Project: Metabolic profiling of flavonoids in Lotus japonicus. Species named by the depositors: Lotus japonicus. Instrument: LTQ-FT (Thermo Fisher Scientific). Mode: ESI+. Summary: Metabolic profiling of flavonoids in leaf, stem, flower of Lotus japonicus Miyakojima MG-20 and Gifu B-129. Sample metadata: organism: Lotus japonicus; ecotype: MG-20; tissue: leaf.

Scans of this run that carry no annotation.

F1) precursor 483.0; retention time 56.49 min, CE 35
mass/charge: 459.5; 458.6; 457.7; 443.0; 442.0; 441.1; 440.0
rel. int.: 10; 3; 6; 18; 100; 43; 64

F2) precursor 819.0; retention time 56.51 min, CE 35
mass/charge: 536.0; 534.0; 444.0; 443.0; 442.0; 441.1; 439.9; 438.0; 348.1; 346.0
rel. int.: 12; 14; 10; 11; 74; 24; 100; 18; 11; 17

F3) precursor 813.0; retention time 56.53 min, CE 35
mass/charge: 803.0; 802.3; 788.6; 737.5; 736.8; 681.1; 680.3; 666.2; 440.0; 438.0
rel. int.: 21; 54; 30; 95; 100; 35; 45; 13; 13; 79

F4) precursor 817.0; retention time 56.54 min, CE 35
mass/charge: 533.9; 531.9; 441.9; 441.0; 440.0; 439.1; 438.0; 346.1; 344.0; 242.1
rel. int.: 15; 6; 36; 17; 100; 12; 44; 14; 10; 7

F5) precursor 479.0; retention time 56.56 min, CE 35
mass/charge: 455.5; 439.0; 438.0
rel. int.: 9; 15; 100

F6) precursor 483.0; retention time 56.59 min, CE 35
mass/charge: 459.6; 458.5; 457.6; 442.9; 441.9; 440.9; 440.0
rel. int.: 10; 3; 7; 17; 100; 33; 84

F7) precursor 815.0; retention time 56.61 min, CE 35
mass/charge: 534.0; 531.9; 455.6; 441.0; 440.0; 439.2; 438.0; 346.0; 344.0; 242.1
rel. int.: 9; 13; 7; 9; 65; 21; 100; 10; 17; 8

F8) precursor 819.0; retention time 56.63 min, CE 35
mass/charge: 536.0; 534.0; 444.0; 443.1; 442.0; 441.2; 440.0; 437.9; 348.0; 346.1
rel. int.: 18; 19; 16; 21; 94; 22; 100; 18; 12; 17

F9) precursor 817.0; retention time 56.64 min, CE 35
mass/charge: 534.0; 532.0; 442.0; 441.0; 440.1; 439.4; 438.2; 346.2; 344.1; 242.3
rel. int.: 13; 7; 27; 15; 100; 17; 50; 15; 11; 6

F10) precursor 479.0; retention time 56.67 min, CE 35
mass/charge: 455.5; 439.0; 438.0
rel. int.: 9; 15; 100

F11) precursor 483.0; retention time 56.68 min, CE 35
mass/charge: 459.5; 458.6; 457.3; 442.9; 441.9; 441.0; 440.0
rel. int.: 8; 4; 3; 17; 100; 33; 32

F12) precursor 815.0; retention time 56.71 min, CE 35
mass/charge: 534.0; 531.9; 442.0; 441.0; 440.0; 439.0; 437.9; 346.1; 344.0; 242.1
rel. int.: 13; 12; 19; 12; 100; 16; 91; 16; 17; 10

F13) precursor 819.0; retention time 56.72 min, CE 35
mass/charge: 536.0; 534.0; 444.0; 443.0; 441.9; 441.0; 439.9; 438.0; 347.9; 346.0
rel. int.: 11; 12; 14; 15; 95; 24; 100; 23; 14; 17

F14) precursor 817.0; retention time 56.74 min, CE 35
mass/charge: 536.0; 534.0; 443.0; 442.0; 441.0; 439.9; 437.9; 348.0; 346.2; 344.0
rel. int.: 6; 12; 7; 37; 18; 100; 42; 6; 14; 13

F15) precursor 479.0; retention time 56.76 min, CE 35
mass/charge: 455.5; 438.9; 437.9
rel. int.: 9; 18; 100

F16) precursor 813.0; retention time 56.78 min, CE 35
mass/charge: 788.9; 737.2; 681.1; 532.1; 440.0; 439.2; 438.0; 346.0; 344.0; 242.2
rel. int.: 7; 38; 10; 12; 42; 12; 100; 7; 11; 7

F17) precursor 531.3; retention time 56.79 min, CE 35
mass/charge: 314.8; 298.1; 297.1; 295.2; 234.3; 233.3
rel. int.: 4; 13; 100; 6; 3; 22

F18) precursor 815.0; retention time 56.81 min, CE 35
mass/charge: 534.0; 532.0; 457.3; 442.0; 441.1; 440.0; 439.0; 437.9; 346.1; 344.0
rel. int.: 12; 12; 11; 17; 11; 100; 15; 79; 17; 11

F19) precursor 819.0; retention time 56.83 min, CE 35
mass/charge: 535.9; 444.2; 443.0; 442.1; 441.0; 440.0; 439.0; 437.9; 348.0; 346.1
rel. int.: 9; 10; 16; 78; 17; 100; 9; 21; 12; 15

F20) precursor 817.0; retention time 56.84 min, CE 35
mass/charge: 534.0; 532.0; 441.9; 441.0; 440.0; 438.9; 437.9; 346.0; 344.0; 242.2
rel. int.: 12; 6; 37; 18; 100; 11; 44; 18; 7; 8

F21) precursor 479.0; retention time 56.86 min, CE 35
mass/charge: 455.5; 439.0; 437.9
rel. int.: 9; 17; 100

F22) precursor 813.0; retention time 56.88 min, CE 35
mass/charge: 802.5; 789.1; 788.3; 737.6; 736.8; 723.3; 681.1; 680.3; 666.3; 438.1
rel. int.: 50; 13; 16; 55; 100; 11; 22; 34; 9; 41

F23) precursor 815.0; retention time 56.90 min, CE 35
mass/charge: 534.0; 532.0; 442.0; 441.0; 440.0; 439.0; 437.9; 346.1; 344.1; 242.2
rel. int.: 14; 16; 18; 12; 100; 10; 83; 14; 15; 9

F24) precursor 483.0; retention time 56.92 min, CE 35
mass/charge: 459.5; 458.6; 457.6; 456.9; 442.2; 441.3; 440.3; 439.6
rel. int.: 6; 3; 14; 4; 70; 32; 100; 3

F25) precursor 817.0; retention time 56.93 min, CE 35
mass/charge: 620.6; 534.2; 442.0; 440.9; 439.9; 438.0; 348.1; 345.9; 343.9; 242.2
rel. int.: 9; 14; 50; 13; 100; 42; 10; 15; 13; 8

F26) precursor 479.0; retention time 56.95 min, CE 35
mass/charge: 455.5; 439.0; 438.0
rel. int.: 9; 17; 100

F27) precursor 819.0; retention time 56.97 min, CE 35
mass/charge: 535.9; 534.0; 444.0; 442.9; 441.9; 441.0; 439.9; 438.0; 348.0; 346.0
rel. int.: 11; 15; 12; 14; 89; 19; 100; 22; 14; 18

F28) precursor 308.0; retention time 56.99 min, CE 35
mass/charge: 280.9; 280.0; 266.9; 265.9; 245.1; 244.1; 209.2; 208.1; 202.0; 175.0
rel. int.: 12; 100; 17; 76; 27; 92; 13; 8; 37; 12

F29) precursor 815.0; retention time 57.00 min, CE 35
mass/charge: 534.0; 532.1; 457.7; 442.1; 441.1; 440.0; 438.0; 346.1; 344.0; 242.1
rel. int.: 13; 12; 9; 12; 14; 100; 95; 14; 15; 13
